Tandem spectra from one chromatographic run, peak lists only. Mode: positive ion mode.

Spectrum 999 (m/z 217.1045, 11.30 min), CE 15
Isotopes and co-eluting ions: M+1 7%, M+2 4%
132.0570 100
178.1085 93
118.0645 73
143.0739 66
146.1000 66
146.0773 60
141.0455 59
158.0490 56
146.0726 54
161.0803 46
120.0788 44
124.0881 44
205.0868 44
127.0552 39

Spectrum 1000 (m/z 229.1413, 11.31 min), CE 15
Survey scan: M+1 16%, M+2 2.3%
229.1407 100
174.1334 48
214.0471 48
142.0771 42
150.1169 42
173.1084 29
160.0975 27
154.0797 26
127.0531 24
155.0688 23
158.0754 22
214.1086 22
214.1647 22
178.0747 21

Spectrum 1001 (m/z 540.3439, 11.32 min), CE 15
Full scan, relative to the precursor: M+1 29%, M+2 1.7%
249.7651 100
502.3875 79
200.8584 60
483.3656 52
200.9568 50
180.9568 48
200.9521 43
271.0050 43
303.1608 43
351.2579 43
424.7233 43
445.1551 43
200.8665 40
347.9587 40

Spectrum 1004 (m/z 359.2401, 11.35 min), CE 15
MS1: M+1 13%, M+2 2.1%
359.2433 100
359.2359 88
313.1966 22
274.1768 13
349.7533 11
319.1624 9
112.9606 8
356.9881 8
331.9980 7
247.9009 6
300.1195 6
322.1954 6
119.0878 6
253.2343 6

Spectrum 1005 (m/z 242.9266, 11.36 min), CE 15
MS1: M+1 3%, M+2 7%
124.0855 100
163.1228 99
187.0963 87
183.1501 79
129.0690 74
169.0623 71
200.0739 71
148.9759 68
172.1141 68
155.0760 66
185.0712 66
108.0829 60
158.0879 60
148.8697 57

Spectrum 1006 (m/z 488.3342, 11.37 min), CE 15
148.9823 100
354.7879 45
216.8403 43
488.3342 38
217.0818 33
404.4288 32
206.1116 31
299.1255 29
353.9939 29
355.2119 29
158.9608 28
344.9289 27
184.8900 25
201.2481 25

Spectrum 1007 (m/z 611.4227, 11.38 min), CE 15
611.4205 100
355.0673 14
266.9976 9
347.3516 7
384.9618 6
324.9070 5
358.0695 5
297.2836 5
595.7067 5
168.9453 4
496.1907 4
242.9178 4
460.7740 4
397.7315 3

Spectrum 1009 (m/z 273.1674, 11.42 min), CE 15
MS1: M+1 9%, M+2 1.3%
273.1637 100
273.1709 47
203.0586 44
102.9493 42
180.0869 41
145.0966 37
116.0935 33
251.1857 33
112.9954 33
224.0307 31
169.0746 30
235.8780 30
263.8641 30
185.1252 28

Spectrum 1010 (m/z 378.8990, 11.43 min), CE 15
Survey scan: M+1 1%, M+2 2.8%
187.0009 100
133.9814 79
328.2454 79
168.1664 75
343.4143 71
122.9752 68
313.2726 64
330.3273 64
365.9269 64
329.2162 61
203.0745 57
293.1979 57
322.1631 57
224.9231 50

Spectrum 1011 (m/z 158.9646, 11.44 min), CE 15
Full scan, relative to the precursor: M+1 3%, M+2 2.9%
143.0779 100
117.0625 84
144.0744 75
146.0856 51
132.0830 43
129.0714 39
154.0662 39
142.0666 38
146.0710 33

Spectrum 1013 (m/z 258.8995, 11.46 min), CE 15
163.1260 100
201.1104 92
175.0621 84
147.0654 69
175.0848 69
201.1481 63
246.1309 55
229.0729 53
204.1251 45
105.0692 42
159.0794 42
150.0416 40
163.0947 40
182.9313 37

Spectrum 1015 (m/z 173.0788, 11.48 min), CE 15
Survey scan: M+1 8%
169.8606 100
157.1797 98
154.0683 95
136.1015 85
154.1252 83
104.8639 78
124.0419 78
158.1016 68
115.0537 56
105.0502 54
128.1253 54
173.0793 51
100.1219 49
114.0763 46

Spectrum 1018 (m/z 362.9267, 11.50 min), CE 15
284.2943 100
320.8199 73
170.9424 71
198.0158 71
221.1191 68
151.1179 59
240.2753 46
282.1078 46
220.1144 44
186.1228 41
228.9616 37
296.2218 37
319.1512 37
323.2261 34

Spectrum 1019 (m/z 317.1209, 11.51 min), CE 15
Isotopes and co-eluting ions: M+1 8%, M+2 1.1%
203.0085 100
245.1476 100
184.1094 88
246.1861 82
167.1477 79
174.0901 79
252.0288 70
184.9796 45
220.9399 45
283.7995 45

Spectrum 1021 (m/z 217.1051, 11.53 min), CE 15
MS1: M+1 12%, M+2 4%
162.1027 100
147.0159 75
191.8243 75
184.9105 71
104.9276 71
126.1245 64
178.1400 63
138.0880 58
176.0814 56
150.9912 49
200.2302 49
213.9185 49
106.0679 47
217.1043 47

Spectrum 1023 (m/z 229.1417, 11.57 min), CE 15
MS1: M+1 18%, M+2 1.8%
188.0970 100
174.1300 92
132.0814 78
174.1016 48
174.0757 47
119.0773 43
214.1325 37
189.1344 33
159.0925 32
159.0829 30
120.0784 27
144.0828 27
107.0751 25
123.1602 25

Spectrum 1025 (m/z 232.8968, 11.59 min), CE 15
119.0734 100
177.0548 92
135.0892 87
166.1371 70
140.8233 62
147.0645 62
174.0770 62
107.0585 45
156.0663 45
106.0634 44
134.0776 41
175.1298 40
174.1027 36
160.0965 32

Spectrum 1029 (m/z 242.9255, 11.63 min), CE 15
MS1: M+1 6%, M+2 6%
157.0508 100
218.0789 73
158.0614 62
215.1119 60
175.0805 56
201.1497 55
145.0752 49
161.1122 47
164.0958 47
186.1108 44
229.0568 42
136.1102 38
148.1013 36
214.1038 36

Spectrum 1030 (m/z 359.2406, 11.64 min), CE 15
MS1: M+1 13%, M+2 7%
359.2390 100
217.1705 6
307.3418 5
165.0688 4
330.9453 4
176.0820 3
311.0121 3
312.1015 3
315.1378 3
202.0956 3
158.9684 3
262.1124 3
119.0854 3
319.2254 2

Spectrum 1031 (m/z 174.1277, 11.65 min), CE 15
148.1133 100
135.0928 81
145.0867 55
137.0957 50
144.0796 40
158.0714 34
158.0962 32
145.0729 32
132.0687 29
143.0818 26
160.0891 24
174.1262 23

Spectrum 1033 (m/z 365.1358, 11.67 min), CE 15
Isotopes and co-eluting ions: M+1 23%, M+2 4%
365.1373 100
174.1074 75
346.0859 72
356.1394 67
136.0423 65
331.0588 63
278.0108 59
213.9249 59
183.0852 57
334.1677 57
112.1149 55
253.9337 55
179.0689 52
193.2376 52

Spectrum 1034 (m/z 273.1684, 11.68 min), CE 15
273.1709 100
172.0402 25
109.0783 24
214.1632 22
197.2460 22
216.1188 20
229.0895 20
221.1321 16
229.1166 16
180.0782 15
126.8501 14
204.0786 14
271.3073 13
119.0759 13

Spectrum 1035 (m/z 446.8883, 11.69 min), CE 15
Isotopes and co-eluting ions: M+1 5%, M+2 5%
421.7916 100
174.9389 65
379.0696 59
106.9521 58
333.1378 48
371.1053 48
170.9404 43
390.1798 39
118.1217 33
316.9799 33
369.2919 33
400.9404 33
175.0313 32
201.0885 32

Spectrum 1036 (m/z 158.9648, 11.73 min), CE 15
117.0574 100
121.0694 94
115.0537 91
148.1133 72
104.0495 66
147.0968 47

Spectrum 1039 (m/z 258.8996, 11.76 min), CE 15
138.0921 100
145.0799 61
147.1042 58
202.1364 57
148.0968 54
142.0512 52
148.1133 52
176.1459 50
217.1432 50
200.7873 48
243.8729 48
134.0730 46
147.0621 41
202.0897 41

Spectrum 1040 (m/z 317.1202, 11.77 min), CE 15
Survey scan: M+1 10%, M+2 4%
317.1237 100
299.9216 58
199.1368 54
271.1162 49
105.0670 42
176.1071 39
218.0925 39
203.1728 37
248.1821 37
265.2471 37
135.0031 33
150.1069 33
202.8815 32
169.0774 30

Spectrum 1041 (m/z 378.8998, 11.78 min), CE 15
209.8369 100
336.1278 100
226.9121 74
335.2231 65
245.0746 62
375.9837 59
348.1873 56

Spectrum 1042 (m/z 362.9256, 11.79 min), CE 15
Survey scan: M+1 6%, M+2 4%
321.1685 100
283.0008 73
277.0751 58
234.0756 57
318.2414 52
177.9966 45
221.2243 45
228.0251 45
331.1896 45
228.1169 42

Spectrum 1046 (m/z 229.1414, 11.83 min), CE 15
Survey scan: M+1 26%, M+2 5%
229.1431 100
159.1034 63
185.1302 54
198.1019 52
191.9185 45
147.0804 42
182.0833 35
147.0910 34
158.0489 32
201.0970 25
187.0273 25
173.0690 24
104.0497 22
124.0504 18

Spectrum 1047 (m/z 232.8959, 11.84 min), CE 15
109.0784 100
175.1210 84
121.0887 53
189.0779 51
146.0981 39
220.1121 35
135.0974 33
194.9989 33
185.1062 31

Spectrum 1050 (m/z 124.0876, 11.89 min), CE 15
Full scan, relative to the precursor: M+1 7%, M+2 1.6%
117.1141 100
124.0897 96
118.8469 54
108.0633 31
110.9117 31

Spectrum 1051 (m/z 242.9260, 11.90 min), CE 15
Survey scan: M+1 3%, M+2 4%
116.0639 100
144.0782 100
129.0578 89
122.0754 85
179.8318 81
204.1520 81
185.1103 78
192.0853 74
127.0578 70
193.0984 70
226.1618 70
107.0583 67
237.8153 67
186.0434 63

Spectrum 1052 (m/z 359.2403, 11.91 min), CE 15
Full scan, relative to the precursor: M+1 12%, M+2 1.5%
359.2404 100
327.9031 10
116.8630 10
345.3256 9
255.1553 8
118.0907 7
148.0730 7
224.0329 7
199.0998 7
176.8018 6
216.1942 6
178.1003 6
181.0650 5
273.0868 5

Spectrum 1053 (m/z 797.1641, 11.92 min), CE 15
227.2002 100
797.1605 73
176.9925 71
792.1382 67
610.7487 64
705.0577 64
490.2975 56
123.1051 50
339.2748 44
596.3167 44
420.4131 41
557.1821 38
441.0836 35
390.7105 32

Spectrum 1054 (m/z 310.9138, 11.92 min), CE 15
240.1291 100
301.7069 93
152.1218 77
269.1340 67
135.1153 65
244.2039 63
149.1043 60
180.1778 56
267.2075 56
211.0970 51
282.2015 51
117.0715 37
119.0580 37
106.0350 35

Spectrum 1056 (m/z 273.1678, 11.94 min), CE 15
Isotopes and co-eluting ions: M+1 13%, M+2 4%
270.0523 100
255.2995 58
250.2463 57
204.8458 56
132.1000 55
176.1362 51
149.0890 50
143.0870 48
113.1227 46
109.0691 46
188.1542 44
203.0823 42
264.2817 40
174.8060 39

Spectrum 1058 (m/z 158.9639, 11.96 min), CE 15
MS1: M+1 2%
116.0662 100
120.0653 95
119.0592 91
117.0609 82
133.0834 68
146.0839 68
126.9837 64

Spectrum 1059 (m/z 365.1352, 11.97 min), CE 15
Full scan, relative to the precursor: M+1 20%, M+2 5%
255.2108 100
306.2416 78
206.9030 73
229.1638 68
326.9686 59
294.2041 57
338.3476 54
296.9147 51
365.1383 43
186.9122 38

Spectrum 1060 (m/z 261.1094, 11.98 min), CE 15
131.0711 100
220.1526 88
186.0959 78
184.0873 71
189.0892 59
162.0670 57
160.0892 53
181.1503 53
204.1115 51
146.0723 45
220.1770 39
241.2554 37
105.0024 35
162.0986 35

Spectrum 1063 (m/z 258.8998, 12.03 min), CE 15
136.0883 100
120.0838 88
144.0511 83
231.1025 83
146.0827 74
158.0741 71
213.1145 69
241.2689 67
216.1419 60
216.1260 45
160.0871 38
164.1058 38
187.1050 38
160.1131 36

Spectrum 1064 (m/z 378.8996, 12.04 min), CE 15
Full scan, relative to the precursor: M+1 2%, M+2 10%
268.1344 100
155.0896 93
252.8762 91
264.9284 75
369.1238 75
270.0522 70
312.1231 70
341.1232 68
303.1946 64
150.1021 48
211.1060 45
324.9750 45
224.1556 43
158.0257 34

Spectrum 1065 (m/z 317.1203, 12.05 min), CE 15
317.1240 100
184.8863 90
192.0767 78
120.0413 75
238.0705 61
258.0008 55
135.0961 46
209.1284 46
317.1161 30

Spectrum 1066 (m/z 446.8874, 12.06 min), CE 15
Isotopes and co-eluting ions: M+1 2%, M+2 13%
158.9650 100
209.0273 86
108.9481 82
335.0953 67
231.0593 57
405.1231 55
174.0151 45
196.8770 45
250.1177 37
381.1021 37
190.9224 35
105.9675 33
276.8285 33
342.2119 31

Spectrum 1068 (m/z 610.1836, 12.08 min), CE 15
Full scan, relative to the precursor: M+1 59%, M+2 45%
355.0705 100
266.9990 55
221.0840 45
281.0513 45
400.9863 30
356.0709 30
147.0673 20
267.9998 16
357.0679 15
222.0849 12
610.1854 12
283.0524 10
282.0539 10
326.9655 10

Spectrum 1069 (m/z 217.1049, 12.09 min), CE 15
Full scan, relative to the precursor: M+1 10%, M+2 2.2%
128.0615 100
176.1170 75
189.1170 54
136.0865 50
122.0833 41
159.1200 41
135.0797 37
174.0442 37
217.1012 34
131.0720 32
177.0903 31
132.0663 29
165.1419 27
175.1192 26

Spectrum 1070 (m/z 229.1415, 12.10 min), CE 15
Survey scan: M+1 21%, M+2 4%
160.1118 100
119.0600 85
144.0802 78
202.1392 76
122.0756 73
170.0993 68
188.1164 66
174.1276 61
215.8021 59
161.0971 56
190.0605 54
103.0548 51
117.0572 51
167.0054 49

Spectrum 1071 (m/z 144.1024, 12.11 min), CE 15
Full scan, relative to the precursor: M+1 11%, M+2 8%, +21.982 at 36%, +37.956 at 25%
144.1036 100
128.0515 71
115.0552 59
105.9555 33
142.0628 27
103.9590 23
104.9586 23

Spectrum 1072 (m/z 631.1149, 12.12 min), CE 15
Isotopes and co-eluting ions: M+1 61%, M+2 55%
631.1130 100
225.0296 9
234.8955 8
608.7630 7
242.9224 7
514.4222 6
347.8470 6
382.6714 6
258.9196 6
373.8839 6
366.0400 5
431.1194 5
442.2916 5
543.2393 5

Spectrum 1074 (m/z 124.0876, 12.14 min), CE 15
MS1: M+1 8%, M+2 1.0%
124.0883 100
105.0463 31
117.9600 22
107.0629 14

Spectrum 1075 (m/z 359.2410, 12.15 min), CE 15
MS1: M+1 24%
359.2391 100
219.7530 9
222.1061 6
240.2685 5
286.2451 5
118.1190 4
316.1978 4
331.3014 4
149.8659 4
134.8993 4
268.9410 4
231.0405 4
284.1267 3
125.8840 3

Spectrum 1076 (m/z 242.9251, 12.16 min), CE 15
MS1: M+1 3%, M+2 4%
187.0994 100
124.0908 88
225.0722 57
174.8364 45
138.0576 44
136.0874 43
181.0878 43
200.0941 39
116.9752 31
147.0936 31
160.0910 29
135.0772 27

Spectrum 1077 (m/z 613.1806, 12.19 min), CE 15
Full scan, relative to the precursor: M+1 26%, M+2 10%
357.0681 100
355.0677 48
402.9751 34
282.0508 26
358.0706 25
276.9276 22
402.9836 22
223.0816 20
363.2642 20
268.9949 18
188.9995 18
249.9940 17
330.9872 16
359.0671 16

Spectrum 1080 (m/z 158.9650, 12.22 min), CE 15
139.9854 100
102.0476 67
145.0755 63
131.1375 59
117.0601 47
123.0943 45
118.9118 43
115.0537 42
129.0690 41
152.9689 41
113.0256 41
121.0397 39
134.0476 39
118.0977 37

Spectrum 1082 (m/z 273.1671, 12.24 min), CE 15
273.1672 100
217.1067 32
217.1021 27
201.2078 22
131.0302 20
149.0831 19
259.2263 19
187.1256 17
185.0837 17
202.0993 16
186.1312 14
257.1023 14
245.2160 13
156.0910 13

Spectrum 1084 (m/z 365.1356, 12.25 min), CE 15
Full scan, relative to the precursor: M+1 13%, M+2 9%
131.0861 100
208.1086 75
184.8862 69
365.1352 64
319.1502 52
159.1200 37
344.9719 31
262.8078 30
245.2964 28
208.9562 25
298.2459 23
130.9673 22
324.9966 22

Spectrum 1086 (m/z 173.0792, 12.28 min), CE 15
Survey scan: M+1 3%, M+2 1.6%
135.1342 100
167.0615 75
167.1957 74
121.0686 66
152.9316 64
101.9646 60
106.0643 60
107.0688 58
120.0796 56
135.0949 56
144.0824 55
111.0358 47
117.0573 45
135.9268 45

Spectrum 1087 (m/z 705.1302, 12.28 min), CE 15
705.1306 100
317.7621 14
498.0303 13
633.5316 12
521.8690 12
139.9154 9
547.6592 9
451.8719 8
699.5542 8
596.3463 8
663.4697 8
689.9946 8
287.9086 8
368.7544 8

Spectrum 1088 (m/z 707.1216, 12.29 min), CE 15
707.1257 100
636.2422 14
364.7383 13
613.4847 13
538.5175 12
307.1618 12
681.0928 11
263.2325 11
335.0632 11
373.1320 11
432.9034 10
205.1055 9
205.0054 9
430.3082 9

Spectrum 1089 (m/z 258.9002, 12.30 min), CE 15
117.0716 100
123.0912 82
202.0965 79
172.1147 77
164.0933 72
115.0514 63
212.1411 59
233.8070 59
151.0242 51
166.0981 51
160.1118 49
206.0074 49
152.0248 46
188.1446 41

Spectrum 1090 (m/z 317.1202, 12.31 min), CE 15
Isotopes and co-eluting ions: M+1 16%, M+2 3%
317.1224 100
237.1131 26
317.1164 26
239.1517 21
169.0973 21
302.2443 20
248.1448 19
107.0742 17
184.8885 17
276.1545 17
192.1739 16
107.9858 16
247.1077 15
258.1266 15

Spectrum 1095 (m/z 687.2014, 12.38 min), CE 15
343.0145 100
431.0886 92
663.6813 44
344.0121 41
148.0641 40
222.0887 33
193.8766 33
430.0886 33
301.2155 31
396.0592 31
401.9984 29
341.0103 29
687.2015 26
618.2686 25

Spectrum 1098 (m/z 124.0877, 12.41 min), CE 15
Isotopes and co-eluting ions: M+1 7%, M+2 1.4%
124.0897 100
105.9554 41
112.0694 36
103.9392 27
120.1228 25
120.0302 20
110.8796 17
104.9109 14
114.0642 14
101.1134 12
107.0618 12

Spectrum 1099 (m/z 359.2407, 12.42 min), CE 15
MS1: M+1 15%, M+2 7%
359.2409 100
303.1560 9
268.3039 8
249.9479 6
290.1006 6
269.8262 5
320.1356 5
119.0853 5
355.1338 5
324.1978 4
307.3585 4
177.0962 4
138.8394 4
120.9889 3

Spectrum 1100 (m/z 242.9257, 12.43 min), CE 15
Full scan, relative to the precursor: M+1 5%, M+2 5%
124.0882 100
202.1116 90
212.1052 73
164.0833 54
178.0959 52
229.1028 50
171.0784 46
200.1076 46
213.1527 46
217.0754 46
173.1096 42
216.0623 40
132.9730 38
189.1555 38

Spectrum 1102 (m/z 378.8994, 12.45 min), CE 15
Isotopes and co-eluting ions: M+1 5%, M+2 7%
281.0773 100
216.1394 90
341.1797 72
184.9594 69
275.7924 69
280.0746 66
107.0844 62
364.0049 59

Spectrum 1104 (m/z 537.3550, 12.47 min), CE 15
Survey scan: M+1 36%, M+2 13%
456.8481 100
204.1163 88
381.0370 77
440.9137 71
111.9432 67
319.7881 54
448.2095 51
112.8952 48
255.9019 45
201.8336 44
285.9351 44
164.9482 44
534.8771 41
241.8430 40

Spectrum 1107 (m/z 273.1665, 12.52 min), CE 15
119.0724 100
273.1697 83
172.1131 78
151.0992 71
263.1156 68
105.0736 66
185.1223 59
148.0761 53
176.1425 51
196.0312 46
202.9739 46
185.0956 46
148.1080 46
123.0595 41

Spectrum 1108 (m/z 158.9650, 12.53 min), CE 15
131.0581 100
142.0680 93
146.0611 76
131.0736 68
115.0553 51
145.0756 49
143.0741 41
117.0716 41
119.0615 37
142.8300 37

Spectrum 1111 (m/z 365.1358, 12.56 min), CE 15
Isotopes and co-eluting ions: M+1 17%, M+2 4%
212.7678 100
323.1102 80
111.0961 63
303.2254 63
232.0903 51
311.3623 51
145.1790 47
270.1853 45
234.2129 41
192.8256 37
132.1028 35
225.8713 35
365.1328 34
138.0490 33

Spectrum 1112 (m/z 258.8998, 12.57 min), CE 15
130.0679 100
199.0875 74
158.0962 72
178.0221 65
160.1131 63
178.0994 60
243.1260 60
131.0526 58
174.1048 53
146.0954 51
172.0859 51
164.1190 47
238.8620 47
176.1324 44

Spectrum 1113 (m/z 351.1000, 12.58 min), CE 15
180.0819 100
227.1396 100
293.2066 81
325.2658 78
247.8625 59
219.0259 47
255.0117 47
307.1275 47

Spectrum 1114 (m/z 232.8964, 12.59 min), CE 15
150.9687 100
149.0810 90
140.0481 66
220.1104 60
118.0597 60
170.0993 56
192.1490 54
119.0592 52
198.0896 48
216.1747 48
108.0579 44
130.0646 44
188.1077 42
175.0626 40

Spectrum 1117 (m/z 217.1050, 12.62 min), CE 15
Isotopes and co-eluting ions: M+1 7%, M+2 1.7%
217.1076 100
190.1306 95
186.1081 90
122.0844 66
161.0916 56
173.1044 51
189.1230 49
160.1169 46
178.0946 46
149.9068 39
176.1346 39
132.0805 37
143.0757 37
182.1995 37

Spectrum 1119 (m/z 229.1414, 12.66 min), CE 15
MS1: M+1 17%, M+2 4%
174.1281 100
229.1418 98
158.0984 95
132.0800 80
213.1089 65
117.0582 49
212.1098 49
191.1052 47
145.0756 45
148.0894 44
158.0938 43
109.0708 35
118.0649 35
187.0871 33

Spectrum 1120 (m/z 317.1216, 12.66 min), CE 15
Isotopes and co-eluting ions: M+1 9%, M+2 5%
317.1194 100
184.8914 39
224.1283 38
202.8831 29
260.1003 26
249.0502 24
277.0795 24
200.1219 21
160.0893 21
201.0711 17
130.9659 17

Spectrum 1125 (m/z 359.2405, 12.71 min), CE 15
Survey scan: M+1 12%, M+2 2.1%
359.2409 100
268.3036 12
268.2951 10
292.9747 6
158.0303 5
275.1112 5
315.9640 5
128.9555 4
188.0569 4
228.8230 4
229.8889 4
193.8199 4
259.1219 3
332.2582 3

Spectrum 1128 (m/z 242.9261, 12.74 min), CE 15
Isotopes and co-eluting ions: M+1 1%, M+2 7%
175.0696 100
214.8456 86
227.0917 75
121.9792 71
223.1713 71
173.8139 70
149.1142 68
227.2659 62
192.7796 59
158.0990 59
216.8415 57
215.7646 55
206.9326 54
132.1543 52

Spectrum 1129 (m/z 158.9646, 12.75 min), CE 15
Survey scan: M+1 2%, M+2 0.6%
143.0712 100
130.9890 90
105.0453 64
146.0957 51
148.0645 51
143.0766 48
123.8303 43
116.0628 40
118.0640 37
142.0667 31

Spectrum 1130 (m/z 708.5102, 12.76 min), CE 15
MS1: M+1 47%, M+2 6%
495.2620 100
551.3231 58
147.0172 53
439.2062 35
242.9221 33
607.3965 31
565.7328 30
558.8820 27
383.1362 26
495.2759 26
294.9479 26
353.2321 26
657.1224 24
496.2656 22

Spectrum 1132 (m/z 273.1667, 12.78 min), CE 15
273.1705 100
224.0668 21
159.0767 20
217.1237 20
124.0900 16
189.1163 14
160.1113 14
256.1467 13
184.1073 13
171.0806 12
174.1276 11
163.1385 11
184.1147 10
107.0751 10

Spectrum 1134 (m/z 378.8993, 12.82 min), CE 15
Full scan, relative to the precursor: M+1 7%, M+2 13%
315.7848 100
271.3395 71
226.8658 67
178.9076 62
359.3560 62
318.1767 58
365.8391 58
319.7159 56
303.0068 54
312.2307 53
118.9566 50
312.7990 47
196.2023 45
250.2485 41

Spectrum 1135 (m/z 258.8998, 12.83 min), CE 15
181.9271 100
148.0907 83
157.0902 83
149.1057 68
179.1203 60
102.0474 57
118.0619 57
161.9138 55
209.2490 53
132.0285 51
243.0815 51
215.0887 49
195.9244 45
157.0706 43

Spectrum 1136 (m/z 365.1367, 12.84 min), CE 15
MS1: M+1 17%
198.1295 100
162.0141 89
362.1696 72
105.9711 67
160.9007 67
338.2992 67
203.0947 61
278.1206 52
310.8497 50
274.7701 46
323.1979 41
108.9599 35
292.8952 33
365.1406 33

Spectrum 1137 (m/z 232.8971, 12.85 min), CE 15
176.1405 100
150.0786 94
131.0760 82
208.1338 82
162.1281 70
134.0706 70
107.0865 48
149.1067 46
174.1245 46
133.1157 46
178.0688 38
215.1315 36
132.0828 34
225.7927 34

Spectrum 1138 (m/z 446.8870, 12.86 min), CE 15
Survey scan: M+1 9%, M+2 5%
107.9667 100
106.9527 85
387.1118 69
324.1088 62
175.0332 48
275.0818 44
308.1147 44
245.0739 42
374.3170 38
174.9428 35
186.7977 31
282.9381 31
403.2080 31

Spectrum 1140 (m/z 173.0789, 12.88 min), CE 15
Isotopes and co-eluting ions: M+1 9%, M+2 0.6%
123.9201 100
134.0635 86
100.1068 81
158.8588 78
117.0123 76
120.0674 76
108.0710 73
124.8581 65
132.0788 65
107.9191 62
116.8824 59
120.0312 57
130.0646 57
144.0819 57

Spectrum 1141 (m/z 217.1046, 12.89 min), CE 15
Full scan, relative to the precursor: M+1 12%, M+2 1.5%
162.1048 100
106.0679 97
146.0863 89
156.0527 57
108.0798 53
151.0342 49
147.1150 45
186.9718 45
107.0606 45
114.1038 43
172.1404 41
191.1302 41
158.0961 41
128.0615 38

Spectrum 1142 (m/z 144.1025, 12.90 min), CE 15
144.1004 100
117.0710 72
118.0684 70
117.0671 70
112.0583 46
105.0453 34

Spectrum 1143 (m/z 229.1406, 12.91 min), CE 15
174.1357 100
149.1080 97
185.1093 69
174.1306 64
123.0911 59
190.0961 52
212.2434 50
130.0612 47
188.1238 44
201.0405 42
143.0608 40
160.1029 40
178.0769 40
173.0821 37

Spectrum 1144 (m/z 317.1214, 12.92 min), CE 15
317.1216 100
271.1192 40
163.0693 30
250.1577 29
210.1028 20
302.1680 18
234.1322 17
229.1284 16
257.1007 16
135.0068 14
211.0891 14
130.9672 13

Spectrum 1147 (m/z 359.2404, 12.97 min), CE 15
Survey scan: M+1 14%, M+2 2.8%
359.2404 100
269.3045 5
313.1996 4
219.8018 4
288.1045 3
223.9963 3
130.0659 3
314.2076 3
340.3527 3
147.9926 3
197.1342 3
273.0659 3
301.6897 2
255.1541 2

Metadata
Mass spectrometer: Waters SYNAPT G2-S
